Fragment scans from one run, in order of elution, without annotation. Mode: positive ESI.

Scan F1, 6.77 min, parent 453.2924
#Peak m/z	RelativeIntensity
173.0543	0.08
180.9687	0.08
226.9659	0.09
228.0219	0.09
269.8676	0.12
271.2740	0.10
289.0749	0.09
295.9875	0.09
297.0528	0.08
350.9893	0.11
351.8978	0.13
364.1158	0.20
369.0755	0.27
376.9807	0.08
395.0414	0.13
397.0523	0.12
407.1481	0.11
415.1336	0.10
417.1103	0.19
418.1051	0.12
419.0478	0.08
420.9927	0.08
422.9968	0.19
433.0787	0.38
435.0395	1.00
435.2825	0.25
436.1472	0.17
443.1156	0.08

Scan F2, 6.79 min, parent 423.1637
#Peak m/z	RelativeIntensity
139.0364	0.11
167.0095	0.13
185.9905	0.10
224.8847	0.12
231.0713	0.12
246.9867	0.12
265.0502	0.16
266.0581	0.08
267.1944	0.14
280.9694	0.08
282.9827	0.11
290.9910	0.09
293.0543	0.24
307.1992	0.09
311.0348	0.17
323.0480	0.13
325.0690	0.19
378.8737	0.08
385.0587	0.09
387.0544	0.45
388.0717	0.12
392.9962	0.21
395.1581	0.09
396.0515	0.11
403.0363	0.55
404.0578	0.18
405.0580	1.00
406.1294	0.26

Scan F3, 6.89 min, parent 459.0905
#Peak m/z	RelativeIntensity
173.1361	0.09
174.9377	0.08
187.0845	0.09
192.9537	0.08
199.1142	0.12
228.9731	0.14
232.9582	0.13
237.0791	0.08
287.0372	0.12
302.9446	0.08
318.9840	0.08
341.2384	0.16
358.9668	0.11
377.1369	0.11
388.0610	0.13
403.2134	0.09
405.0747	0.66
406.0061	0.11
412.8961	0.12
421.1337	0.32
421.9968	0.13
423.0108	1.00
424.1877	0.20
439.0176	0.52
439.1964	0.23
440.1281	0.40
441.0609	0.69
442.0022	0.17

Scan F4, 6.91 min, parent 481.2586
#Peak m/z	RelativeIntensity
214.8972	0.10
235.9594	0.06
255.9284	0.15
307.0217	0.10
312.9595	0.07
318.9594	0.08
326.9906	0.20
332.8967	0.19
380.9593	0.09
382.8347	0.09
397.8617	0.12
400.0528	0.11
407.0531	0.10
418.1785	0.08
420.1467	0.14
420.9903	0.10
422.0219	0.07
422.9282	0.09
426.0849	0.11
432.9594	0.12
452.3398	0.11
458.9397	0.16
461.0847	0.37
462.0817	0.15
462.7786	0.07
463.1313	1.00
463.9792	0.25
464.1642	0.22

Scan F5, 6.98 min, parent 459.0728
#Peak m/z	RelativeIntensity
173.0133	0.09
188.8819	0.11
203.0284	0.08
231.0448	0.12
273.1782	0.10
297.1330	0.07
311.9257	0.07
322.9428	0.08
331.0342	0.09
335.0802	0.08
365.0871	0.08
366.3426	0.07
377.1627	0.11
390.9284	0.08
392.9612	0.10
410.0860	0.08
411.1157	0.11
414.0685	0.10
421.1039	0.15
423.0884	0.58
423.2304	0.13
424.0226	0.13
429.0218	0.12
439.0763	1.00
440.0951	0.27
441.1246	0.54
442.0951	0.10
443.1297	0.12

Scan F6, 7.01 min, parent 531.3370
#Peak m/z	RelativeIntensity
230.9384	0.20
257.0222	0.37
276.9926	0.33
293.9215	0.31
305.0348	0.46
332.9281	0.27
334.9779	0.24
346.9601	0.23
352.9916	0.21
366.9886	0.31
368.0667	0.43
377.8298	0.33
397.1156	0.21
429.0537	0.44
451.0272	0.21
456.8655	0.21
462.0049	0.57
467.0359	0.30
488.7718	0.41
493.0811	0.26
499.2041	0.22
500.1154	0.23
504.2408	0.21
511.1937	1.00
512.0911	0.79
512.2579	0.22
513.1332	0.60
514.1791	0.38

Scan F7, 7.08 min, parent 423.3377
#Peak m/z	RelativeIntensity
139.0904	0.08
159.0418	0.13
161.0528	0.12
193.0386	0.08
252.9477	0.11
262.9402	0.16
264.9951	0.10
280.9817	0.25
282.9817	0.07
284.0457	0.11
287.8969	0.09
289.0532	0.12
311.9638	0.18
313.9518	0.09
320.9905	0.08
334.9046	0.08
363.0322	0.20
365.0197	0.10
377.0023	0.08
385.0574	0.14
387.0821	0.13
393.0302	0.23
394.0681	0.11
403.0200	0.31
403.2161	0.27
404.1297	0.20
405.0741	1.00
406.1672	0.17

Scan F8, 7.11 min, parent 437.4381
#Peak m/z	RelativeIntensity
203.0824	0.22
213.9280	0.25
242.8968	0.20
243.1208	0.29
261.2408	0.20
265.0922	0.26
277.0813	0.32
279.0630	0.26
280.0211	0.31
281.0227	0.63
295.0529	0.19
304.7726	0.26
305.1124	0.68
315.3036	0.21
320.8344	0.35
322.0853	0.21
358.8036	0.21
361.0593	0.26
362.1117	0.26
378.0271	0.33
393.0316	0.78
402.1767	0.23
407.2117	0.43
408.0218	0.22
417.0839	1.00
418.1375	0.41
419.0738	0.91
420.0709	0.84

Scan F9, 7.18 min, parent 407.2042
#Peak m/z	RelativeIntensity
125.0368	0.04
135.0978	0.03
139.0489	0.22
193.0538	0.05
209.0139	0.10
213.0732	0.04
227.0193	0.32
228.0771	0.05
247.0280	0.03
249.1538	0.04
265.0240	0.06
267.0321	0.10
277.0782	0.08
291.0386	0.08
293.0062	0.07
295.0586	0.28
296.0364	0.07
303.0519	0.06
307.0498	0.15
319.0121	0.10
320.0288	0.05
321.0959	0.06
330.9823	0.04
349.1044	0.04
371.1214	0.26
372.0942	0.08
389.0959	1.00
390.0957	0.27

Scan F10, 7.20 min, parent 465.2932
#Peak m/z	RelativeIntensity
136.0159	0.07
161.0534	0.04
172.9594	0.05
229.0560	0.06
249.0530	0.04
267.2416	0.05
296.9024	0.04
301.0535	0.05
324.9921	0.04
350.9280	0.07
351.7742	0.04
378.9549	0.09
380.8875	0.04
381.1178	0.07
382.8965	0.12
383.8836	0.07
390.9984	0.10
408.9891	0.09
411.1166	0.09
417.9355	0.04
427.1505	0.20
428.2408	0.04
435.0237	0.05
444.8069	0.12
445.1329	0.12
446.1731	0.04
447.1073	1.00
448.0449	0.27

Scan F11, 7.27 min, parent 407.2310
#Peak m/z	RelativeIntensity
136.0841	0.11
139.0414	0.25
197.1467	0.12
201.0519	0.08
215.0799	0.09
222.9605	0.09
227.0279	0.34
250.9907	0.10
254.8969	0.08
265.0531	0.20
267.0734	0.10
294.9568	0.30
305.0116	0.07
306.9944	0.21
311.0531	0.08
319.0548	0.14
320.0491	0.11
320.9274	0.13
331.1138	0.09
349.0775	0.12
365.2967	0.08
371.1378	0.18
377.1143	0.15
387.0385	0.58
388.0232	0.08
389.1067	1.00
389.9907	0.25
390.2220	0.07

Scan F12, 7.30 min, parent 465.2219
#Peak m/z	RelativeIntensity
210.9503	0.27
212.9282	0.16
240.8967	0.35
252.8966	0.18
305.0186	0.22
305.7913	0.17
317.0847	0.23
317.9459	0.23
351.0073	0.24
365.1086	0.35
371.2402	0.17
381.0149	0.24
381.3993	0.20
381.9939	0.26
382.9663	0.28
384.2730	0.25
384.4727	0.31
384.8761	0.17
405.2092	0.23
419.0844	0.18
420.8347	0.27
421.8341	0.20
427.9867	0.23
429.1275	0.29
433.2407	0.24
445.0274	0.69
445.9181	0.18
447.1884	1.00

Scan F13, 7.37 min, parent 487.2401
#Peak m/z	RelativeIntensity
147.0659	0.09
159.0021	0.08
173.1101	0.10
189.0001	0.11
201.1069	0.09
210.9924	0.13
244.9907	0.12
257.0020	0.10
267.1733	0.08
298.9691	0.11
325.0122	0.13
341.0985	0.08
363.1467	0.07
391.1231	0.16
392.0754	0.08
405.1723	0.23
415.1353	0.16
423.1418	0.07
427.4187	0.09
433.1128	1.00
434.1197	0.23
449.1212	0.13
450.1853	0.08
451.1469	0.81
452.1215	0.17
467.1372	0.20
468.1566	0.11
469.1331	0.24

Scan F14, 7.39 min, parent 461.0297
#Peak m/z	RelativeIntensity
231.0216	0.12
259.1781	0.15
285.1012	0.19
294.0219	0.17
300.0530	0.14
302.0302	0.14
309.0217	0.12
324.9796	0.15
375.4547	0.22
379.2411	0.16
389.0569	0.23
395.0001	0.29
396.1100	0.16
399.0623	0.14
401.9915	0.20
405.1191	0.14
408.0704	0.18
411.1977	0.19
411.9554	0.18
413.0240	0.21
423.2569	0.75
424.0781	0.26
425.0600	0.46
427.0218	0.16
441.0661	1.00
442.1167	0.25
443.0952	0.74
444.0065	0.14

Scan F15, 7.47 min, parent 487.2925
#Peak m/z	RelativeIntensity
200.9592	0.31
225.0256	0.23
250.8036	0.21
261.8968	0.22
266.9853	0.19
311.0688	0.19
337.1146	0.20
338.9735	0.18
346.8434	0.25
355.0103	0.27
391.0594	0.70
405.1730	0.25
416.0300	0.21
423.0632	0.22
433.1217	0.86
435.8973	0.20
441.0257	0.23
449.0358	0.45
450.1233	0.40
451.0787	1.00
452.0895	0.20
466.6979	0.23
467.0576	0.94
468.1735	0.53
469.0608	0.51
469.4621	0.19
470.1490	0.33
484.0842	0.18

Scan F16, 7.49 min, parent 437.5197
#Peak m/z	RelativeIntensity
137.0129	0.08
141.9906	0.11
160.9749	0.10
240.9768	0.13
250.9846	0.15
265.9680	0.09
267.0136	0.10
267.9835	0.09
283.0704	0.17
292.0216	0.10
293.0810	0.11
299.1130	0.09
314.9709	0.09
315.8615	0.19
324.9619	0.11
330.9864	0.10
337.1261	0.13
340.9593	0.11
344.9282	0.10
362.9827	0.13
383.1044	0.09
401.1093	0.14
409.1024	0.13
410.3100	0.10
417.2103	0.44
418.2108	0.08
419.1253	1.00
420.1182	0.23

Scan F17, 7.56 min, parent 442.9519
#Peak m/z	RelativeIntensity
163.1447	0.16
191.0079	0.13
209.0944	0.20
226.9938	0.13
232.1155	0.22
269.0284	0.23
282.9626	0.16
284.9726	0.20
295.0452	0.16
310.0034	0.18
313.1606	0.65
314.0964	0.25
331.0522	0.24
379.1699	0.59
380.0763	0.14
387.1307	0.18
389.0951	0.36
395.0667	0.16
405.1422	0.54
406.0765	0.18
407.1451	0.65
408.1041	0.23
415.0702	0.31
423.1328	0.95
424.1201	0.61
425.0452	1.00
425.9346	0.18
427.2010	0.12

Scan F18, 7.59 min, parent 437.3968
#Peak m/z	RelativeIntensity
139.0529	0.23
168.9906	0.38
194.8603	0.20
215.0435	0.34
227.0439	0.21
241.0843	0.25
267.1468	0.28
299.0281	0.31
308.0521	0.19
309.1226	0.43
312.9875	0.28
318.0589	0.21
325.1526	0.29
338.9608	0.41
340.0217	0.23
354.9904	0.20
366.1676	0.53
373.1788	0.21
383.0412	0.20
389.9952	0.24
391.1829	0.36
399.0328	0.56
402.0400	0.30
409.1195	0.37
417.0629	1.00
418.1745	0.95
419.1117	0.82
419.9829	0.24

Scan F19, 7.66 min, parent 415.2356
#Peak m/z	RelativeIntensity
115.0058	0.03
116.9522	0.02
119.0320	1.00
120.1262	0.04
127.1059	0.04
133.0483	0.09
134.0272	0.03
150.9574	0.02
187.1333	0.02
217.8968	0.02
243.0219	0.02
246.8867	0.07
247.9868	0.03
258.7104	0.02
258.9496	0.03
259.1128	0.02
276.9124	0.09
280.0424	0.02
282.1473	0.02
294.9169	0.33
295.8896	0.03
308.9297	0.02
332.7095	0.02
335.9593	0.03
395.1437	0.02
395.9391	0.02
396.9940	0.16
398.1463	0.02

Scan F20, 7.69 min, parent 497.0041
#Peak m/z	RelativeIntensity
200.0901	0.06
229.1469	0.07
277.0218	0.09
277.3405	0.06
280.9590	0.05
289.9907	0.06
328.9719	0.05
332.9939	0.09
337.0218	0.05
351.1376	0.06
353.0397	0.05
361.0561	0.06
371.1494	0.06
394.8343	0.05
415.0784	0.16
415.9776	0.34
450.9283	0.05
451.7727	0.10
453.1152	0.05
459.9904	0.07
464.1160	0.05
477.0237	0.06
477.2841	0.09
477.8906	0.05
478.2350	1.00
479.1585	0.39
480.1889	0.06
489.7293	0.10

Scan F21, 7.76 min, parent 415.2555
#Peak m/z	RelativeIntensity
119.0339	1.00
119.1519	0.25
120.0635	0.31
132.9907	0.32
159.0114	0.15
173.0506	0.15
205.0650	0.13
206.1767	0.13
217.1154	0.15
245.8655	0.13
258.9593	0.12
261.0215	0.17
263.0530	0.17
279.0445	0.33
337.0383	0.21
353.0215	0.21
369.3026	0.14
370.1468	0.59
376.9957	0.21
382.0529	0.18
394.2881	0.45
394.4311	0.13
395.0232	0.57
395.2868	0.19
396.0270	0.76
397.0830	0.11
397.3056	0.35
397.9590	0.18

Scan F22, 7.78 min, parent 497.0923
#Peak m/z	RelativeIntensity
236.0260	0.13
236.9591	0.08
262.9831	0.09
276.9593	0.09
338.1155	0.18
340.1494	0.09
356.9597	0.09
368.8656	0.28
377.1160	0.15
400.9614	0.19
404.9279	0.08
410.3361	0.19
412.8969	0.13
414.9905	0.09
415.4026	0.10
416.0306	0.10
417.0255	0.13
434.1478	0.10
446.0400	0.08
449.2097	0.12
450.0021	0.18
459.1076	0.25
461.1582	0.18
467.1756	0.12
477.2014	0.24
478.2293	1.00
479.1218	0.21
480.1460	0.36

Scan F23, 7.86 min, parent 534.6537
#Peak m/z	RelativeIntensity
185.1155	0.01
317.9188	0.05
318.9882	0.02
399.8955	0.02
413.0227	0.01
430.2729	0.01
452.9775	0.01
470.1549	0.02
478.2093	0.01
479.8039	0.01
483.2120	0.01
487.9619	0.02
498.2285	0.41
499.1799	0.16
514.2172	0.01
515.2194	0.01
516.2186	1.00
517.2102	0.19
518.3683	0.01

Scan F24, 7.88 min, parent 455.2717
#Peak m/z	RelativeIntensity
124.9906	0.10
177.0865	0.10
183.0103	0.08
203.0876	0.14
214.9279	0.11
242.9210	0.10
280.8969	0.09
285.0377	0.08
301.0431	0.15
342.8669	0.09
343.1217	0.08
345.0571	0.12
346.2094	0.08
376.1156	0.09
394.9844	0.09
401.0805	0.12
407.1079	0.18
409.1061	0.13
411.1999	0.12
417.1101	0.16
419.1443	0.39
420.0432	0.22
423.0694	0.18
425.1132	0.15
435.1146	0.56
436.0901	0.21
437.1318	1.00
437.9367	0.14

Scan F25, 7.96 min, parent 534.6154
#Peak m/z	RelativeIntensity
246.1159	0.13
256.9281	0.13
261.9904	0.09
292.0863	0.14
293.1156	0.09
307.0843	0.10
308.0278	0.12
320.9279	0.10
336.7733	0.25
338.8029	0.11
368.8811	0.10
393.0223	0.11
397.7411	0.10
399.8420	0.62
401.8872	0.23
412.0219	0.22
443.1794	0.10
449.8347	0.10
470.9173	0.47
474.2643	0.09
498.2115	0.25
506.1156	0.10
507.2720	0.11
514.1647	0.57
514.4270	0.09
515.1732	0.13
516.2516	1.00
517.2595	0.11

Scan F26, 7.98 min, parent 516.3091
#Peak m/z	RelativeIntensity
273.7916	0.19
274.8506	0.13
289.8969	0.09
322.0221	0.10
333.8416	0.67
347.1023	0.10
369.8535	0.11
379.0254	0.11
379.8487	1.00
380.8479	0.58
381.8768	0.19
402.4089	0.08
427.7771	0.11
437.6872	0.09
454.9594	0.09
466.9336	0.14
467.9127	0.21
468.9712	0.59
469.9258	0.12
470.1790	0.12
470.9379	0.55
489.3276	0.13
491.7129	0.09
496.1833	0.37
497.1721	0.36
498.2366	0.11
499.0999	0.10
500.8348	0.10

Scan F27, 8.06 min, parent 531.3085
#Peak m/z	RelativeIntensity
179.0219	0.16
219.9073	0.53
235.0425	0.96
235.2581	0.15
236.0544	0.41
242.9465	0.54
243.7404	0.18
260.9626	0.72
278.9728	0.25
279.9906	0.15
294.7136	0.18
307.0276	0.79
307.9833	0.18
372.1367	0.27
396.9191	0.69
411.0052	1.00
412.0060	0.23
415.0969	0.42
415.9021	0.43
416.0080	0.15
451.1155	0.19
466.8343	0.16
475.1781	0.24
500.2719	0.34
511.2087	0.14
512.0096	0.19
513.2090	0.15
514.2161	0.18

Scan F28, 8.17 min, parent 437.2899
#Peak m/z	RelativeIntensity
188.9772	0.07
237.1157	0.07
242.9440	0.05
250.9281	0.05
270.1154	0.05
299.1156	0.04
302.9246	1.00
304.0056	0.13
313.0537	0.04
322.6784	0.09
323.0876	0.05
336.0540	0.05
347.0719	0.09
351.0527	0.04
352.8346	0.05
355.9470	0.05
373.1232	0.07
375.1153	0.04
377.1095	0.08
392.1780	0.06
398.9735	0.05
400.2404	0.09
407.0204	0.08
417.0504	0.12
418.0414	0.04
419.0661	0.12
419.3527	0.07
420.0668	0.07

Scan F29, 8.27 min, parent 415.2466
#Peak m/z	RelativeIntensity
116.0843	0.09
119.0701	1.00
120.0499	0.28
126.8700	0.09
133.1061	0.15
139.0212	0.08
166.8845	0.25
184.9431	0.23
211.0522	0.15
212.0271	0.15
246.9320	0.18
247.1259	0.07
258.9789	0.08
272.0216	0.10
276.9578	0.13
286.8965	0.08
294.9297	0.64
302.0219	0.10
324.2691	0.09
376.9681	0.16
378.1460	0.10
394.2174	0.08
394.8525	0.36
395.1136	0.12
396.1479	0.24
396.8969	0.36
397.1693	0.11
397.9632	0.11

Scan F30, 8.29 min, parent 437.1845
#Peak m/z	RelativeIntensity
162.9282	0.17
186.9909	0.22
190.9904	0.15
209.0220	0.08
215.0847	0.12
227.0345	0.16
249.0051	0.12
250.9549	0.11
272.9279	0.09
302.9354	0.56
313.1201	0.11
321.0336	0.12
348.0862	0.10
348.9738	0.17
349.9977	0.13
351.1472	0.12
359.1779	0.10
362.0087	0.16
363.1233	0.17
374.9022	0.08
379.0535	0.08
399.2391	0.24
401.0237	0.10
417.0594	0.26
417.9935	0.08
418.2298	0.09
419.1158	1.00
420.0528	0.09

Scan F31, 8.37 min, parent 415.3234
#Peak m/z	RelativeIntensity
116.9966	0.02
119.0359	1.00
120.0868	0.08
127.0333	0.05
133.0223	0.18
134.9806	0.02
151.0595	0.02
211.1490	0.02
217.0487	0.01
246.9626	0.06
247.7543	0.01
258.9133	0.05
266.0222	0.01
277.0125	0.09
279.0250	0.05
294.1655	0.02
294.9519	0.22
370.1122	0.02
394.8642	0.02
396.9934	0.15
397.9672	0.02

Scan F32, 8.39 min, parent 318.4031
#Peak m/z	RelativeIntensity
238.2156	0.06
247.2397	0.08
248.0533	0.09
257.0530	0.12
260.8025	0.09
264.2720	0.09
268.9912	0.17
282.1396	1.00
283.2094	0.13
290.0531	0.15
297.9990	0.41
300.0898	0.39
301.0848	0.19
301.3192	0.05

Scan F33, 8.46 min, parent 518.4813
#Peak m/z	RelativeIntensity
183.9537	1.00
184.9762	0.04
319.9280	0.01
418.3729	0.01
419.0611	0.01
437.0928	0.01
439.1154	0.02
456.2425	0.01
469.9350	0.02
470.9033	0.06
471.9344	0.01
472.8708	0.05
481.1803	0.02
498.2079	0.02
499.0083	0.01
500.1697	0.79
500.4816	0.02
501.1437	0.18
502.1693	0.02

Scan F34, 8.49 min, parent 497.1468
#Peak m/z	RelativeIntensity
301.9688	0.23
318.0843	0.20
320.1161	0.18
320.8654	0.24
369.0219	0.17
370.9600	0.25
391.0535	0.19
412.8350	0.47
416.0029	1.00
417.9351	0.43
427.9908	0.22
433.0253	0.34
435.1070	0.58
437.8969	0.20
440.1779	0.27
448.0775	0.23
454.9910	0.18
460.1779	0.21
461.0155	0.38
462.1265	0.38
465.9593	0.25
467.1369	0.19
469.9588	0.20
476.8942	0.44
478.1631	0.75
479.0758	0.21
479.9759	0.21
486.0841	0.31

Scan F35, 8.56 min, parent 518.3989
#Peak m/z	RelativeIntensity
183.9921	0.77
184.9255	0.10
238.8656	0.17
276.1780	0.12
328.8970	0.09
367.0144	0.18
382.9499	0.10
403.9908	0.10
405.9939	0.18
424.0217	0.12
442.9033	0.13
455.2408	0.15
459.2003	0.10
468.1783	0.17
469.8459	0.13
470.6801	0.09
470.9543	0.09
472.9635	0.09
473.1604	0.11
475.9911	0.10
482.0265	0.15
484.8966	0.11
486.2717	0.09
498.3406	0.37
499.1926	0.26
500.2549	1.00
501.1363	0.46
501.3003	0.13

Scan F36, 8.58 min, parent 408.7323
#Peak m/z	RelativeIntensity
123.0067	0.18
155.0843	0.16
189.8654	0.17
223.1347	0.29
239.0534	0.13
247.0009	0.16
251.1456	0.22
252.0532	0.16
265.0866	0.34
266.0745	0.21
267.0475	0.30
269.1371	0.17
274.0531	0.17
281.0018	0.17
289.0840	0.15
295.0444	0.35
296.9608	0.14
302.2090	0.14
305.1007	0.13
319.0935	0.16
333.0536	0.18
337.0188	0.19
366.0844	0.13
373.1357	0.17
389.0672	0.83
390.1587	0.33
391.1310	1.00
393.1468	0.16

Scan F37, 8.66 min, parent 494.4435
#Peak m/z	RelativeIntensity
150.9901	0.02
183.9431	1.00
188.9907	0.03
194.9906	0.02
212.2094	0.02
316.9898	0.02
320.1159	0.04
334.0217	0.02
364.8658	0.02
392.0430	0.04
410.9923	0.04
411.9033	0.03
415.0083	0.08
445.9911	0.02
447.0491	0.09
448.1158	0.02
449.8981	0.03
455.9411	0.02
458.0842	0.03
459.1322	0.01
467.1784	0.01
473.9677	0.02
474.4049	0.05
475.1152	0.03
476.1588	0.64
477.1510	0.14
477.2855	0.01
492.3689	0.02

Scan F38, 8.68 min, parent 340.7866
#Peak m/z	RelativeIntensity
113.9903	0.04
146.0504	0.05
155.0649	1.00
155.9893	0.06
186.0649	0.20
199.9491	0.02
225.0833	0.08
229.9589	0.12
241.0814	0.02
259.0226	0.07
292.9907	0.05
294.0529	0.09
322.0484	0.12

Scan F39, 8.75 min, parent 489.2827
#Peak m/z	RelativeIntensity
145.0365	0.07
187.0747	0.14
189.0850	0.09
199.0677	0.06
201.0863	0.12
213.0638	0.08
215.0956	0.12
217.0474	0.07
219.0623	0.10
229.0711	0.06
233.1348	0.07
359.0414	0.07
383.2633	0.06
389.1155	0.08
407.1349	0.67
408.1686	0.19
413.1112	0.08
417.2072	0.24
423.1760	0.07
425.1559	0.21
426.1620	0.14
435.1370	0.97
436.1221	0.26
441.0887	0.07
453.1794	1.00
454.1353	0.33
471.1664	0.18
472.2397	0.11

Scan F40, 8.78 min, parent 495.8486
#Peak m/z	RelativeIntensity
183.9355	0.31
205.9907	0.06
220.8968	0.07
272.1155	0.06
289.9906	0.07
325.1468	0.11
351.2407	0.08
358.9904	0.06
360.2303	0.07
371.0385	0.13
397.9282	0.06
412.0168	0.17
412.9001	0.06
414.4939	0.11
414.9753	0.53
415.9883	0.26
431.9772	0.19
434.9589	0.08
437.0750	0.06
450.0711	0.11
451.0163	0.11
453.0217	0.06
461.2059	0.13
467.9284	0.06
476.1804	1.00
477.1125	0.30
478.2908	0.15
479.0846	0.26

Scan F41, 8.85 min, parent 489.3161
#Peak m/z	RelativeIntensity
175.0180	0.30
187.0792	0.26
197.0218	0.19
200.9381	0.13
203.1457	0.27
217.1677	0.20
223.0877	0.21
277.0303	0.15
318.0271	0.13
325.1637	0.29
360.0536	0.14
361.1770	0.20
365.0230	0.19
389.1012	0.17
407.1471	0.55
408.1096	0.12
409.2578	0.25
416.9283	0.13
425.1083	0.20
426.0538	0.21
433.9686	0.21
435.1258	0.87
452.2899	0.17
453.2219	1.00
469.2120	0.38
470.2079	0.38
471.1548	0.49
472.1526	0.17

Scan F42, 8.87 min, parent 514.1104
#Peak m/z	RelativeIntensity
255.0731	0.05
272.0089	0.05
288.2411	0.07
313.9904	0.03
317.9929	0.71
319.1458	0.05
330.9940	0.07
338.8662	0.04
361.0594	0.04
363.8967	0.03
383.1465	0.04
400.2119	0.03
418.1140	0.03
434.4283	0.03
467.9152	0.05
468.2126	0.06
469.0248	0.12
469.1581	0.04
476.0223	0.06
478.2330	0.19
479.1108	0.06
489.6782	0.03
494.2811	0.04
495.2891	0.13
495.8395	0.11
496.1632	1.00
497.1755	0.29
498.9280	0.04

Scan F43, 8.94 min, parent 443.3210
#Peak m/z	RelativeIntensity
147.0490	0.21
161.0345	0.40
163.0826	0.17
175.0576	0.22
187.0336	0.23
189.0593	0.45
199.0708	0.24
203.0478	0.32
215.0469	0.23
217.0464	0.23
233.0018	0.22
269.0579	0.70
270.0671	0.33
279.0571	0.40
297.0459	0.64
315.0409	0.88
316.0729	0.17
361.1020	0.24
367.0300	0.22
379.1180	0.46
389.0855	0.19
395.0480	0.24
397.0509	0.27
397.2375	0.23
407.0890	0.54
423.1399	0.18
425.0997	1.00
426.1334	0.27

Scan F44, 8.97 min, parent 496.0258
#Peak m/z	RelativeIntensity
183.9733	0.03
235.9382	0.13
283.1493	0.02
310.0220	0.03
318.0227	0.03
353.8970	0.02
369.1165	0.02
370.9778	0.18
372.9280	0.04
385.0528	0.02
392.0751	0.05
403.0221	0.03
412.8257	0.06
414.8348	0.02
416.0845	0.03
417.2378	0.02
418.9281	0.02
435.2158	0.02
435.9906	0.02
449.9916	0.02
459.1169	0.02
470.9631	0.03
476.0391	0.06
476.4329	0.02
477.0679	0.02
477.4942	0.02
478.2050	1.00
479.2467	0.42

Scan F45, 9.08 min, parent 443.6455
#Peak m/z	RelativeIntensity
133.0376	0.13
135.0363	0.12
189.0568	0.17
191.0201	0.10
205.0784	0.10
215.0480	0.21
220.9437	0.09
227.0853	0.10
243.0217	0.09
245.0232	0.16
248.9843	0.10
269.1587	0.21
314.9745	0.16
326.2718	0.09
331.0391	0.09
352.8343	0.08
363.1342	0.28
381.1189	0.39
391.0687	0.35
397.1207	0.15
405.1615	0.14
407.1117	0.21
409.1172	1.00
411.0991	0.09
414.9326	0.09
425.0884	0.36
426.1311	0.31
427.1054	0.34

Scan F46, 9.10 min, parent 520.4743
#Peak m/z	RelativeIntensity
183.9750	1.00
184.9081	0.01
289.7719	0.01
367.9640	0.01
414.2815	0.01
431.1588	0.01
434.9121	0.01
436.9370	0.02
437.9922	0.01
474.9125	0.01
486.4911	0.01
501.1231	0.03
502.1837	0.72
503.2263	0.26

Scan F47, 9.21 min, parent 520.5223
#Peak m/z	RelativeIntensity
183.9713	0.32
502.2191	1.00
503.1788	0.22

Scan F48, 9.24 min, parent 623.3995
#Peak m/z	RelativeIntensity
304.9286	0.03
310.8969	0.02
337.0551	0.02
349.0534	0.02
351.0109	0.03
423.0653	0.03
441.0540	0.02
464.9388	0.03
478.8722	0.02
485.1145	0.04
495.0844	0.09
537.2097	0.03
538.9606	0.05
540.0358	0.04
541.0347	0.03
547.1528	0.03
550.3324	0.03
551.2178	0.03
573.7407	0.03
577.2417	0.02
603.4389	0.10
604.0445	0.04
604.3060	0.03
604.5004	0.03
605.2512	0.05
606.0432	0.06
606.4717	0.08
621.3786	1.00

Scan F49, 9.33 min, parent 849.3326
#Peak m/z	RelativeIntensity
389.0107	0.06
407.0193	0.13
408.0340	0.06
409.0402	0.55
410.0883	0.08
433.0264	0.08
434.8566	0.05
451.0136	0.05
453.0532	0.10
629.2474	0.08
646.2955	0.04
647.2141	1.00
648.2115	0.33
649.2000	0.08
755.4838	0.06
769.3998	0.04
773.3980	0.28
774.3468	0.13
775.4453	0.04
810.4489	0.05
811.4437	0.09
812.3754	0.05
813.4651	0.09
828.4996	0.14
829.4828	0.26
830.4944	0.15
831.4156	0.34
832.5349	0.11

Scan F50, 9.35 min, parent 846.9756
#Peak m/z	RelativeIntensity
389.1154	0.06
406.8740	0.07
407.0668	0.12
408.0681	0.05
432.9362	0.09
500.0229	0.05
629.1498	0.14
629.3615	0.05
630.2242	0.06
645.2010	0.17
646.0717	0.07
647.2355	1.00
648.2243	0.34
725.4959	0.06
755.3080	0.05
755.5807	0.04
766.3188	0.05
773.4451	0.52
774.4910	0.15
798.3969	0.04
805.1477	0.05
810.2490	0.07
811.4211	0.11
826.3895	0.15
827.2870	0.09
828.4870	0.22
829.0791	0.06
829.3984	0.31

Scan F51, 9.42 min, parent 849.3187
#Peak m/z	RelativeIntensity
375.0127	0.10
403.1311	0.11
404.0531	0.09
528.1781	0.09
552.2028	0.13
557.2404	0.11
576.0531	0.10
579.2408	0.10
648.2402	0.15
735.3233	0.10
745.2908	0.09
768.2112	0.16
780.3658	0.11
781.4509	0.14
782.7638	0.12
784.9758	0.09
803.3729	0.13
811.3047	0.10
812.3231	0.15
821.5532	0.14
829.3553	0.22
830.1344	0.19
830.5790	0.22
831.1967	0.27
832.3494	0.12
846.5495	1.00
846.8473	0.11
847.5267	0.21

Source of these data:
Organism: Fungi
Acquired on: amaZon X
Preparation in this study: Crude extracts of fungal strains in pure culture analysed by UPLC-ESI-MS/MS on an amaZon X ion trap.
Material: crude extract of pure fungal culture
Method: UPLC-ESI-MS/MS, amaZon X
Setting: root endosphere isolate
Study: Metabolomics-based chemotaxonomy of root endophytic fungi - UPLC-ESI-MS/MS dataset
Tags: Endophytes, Fungi
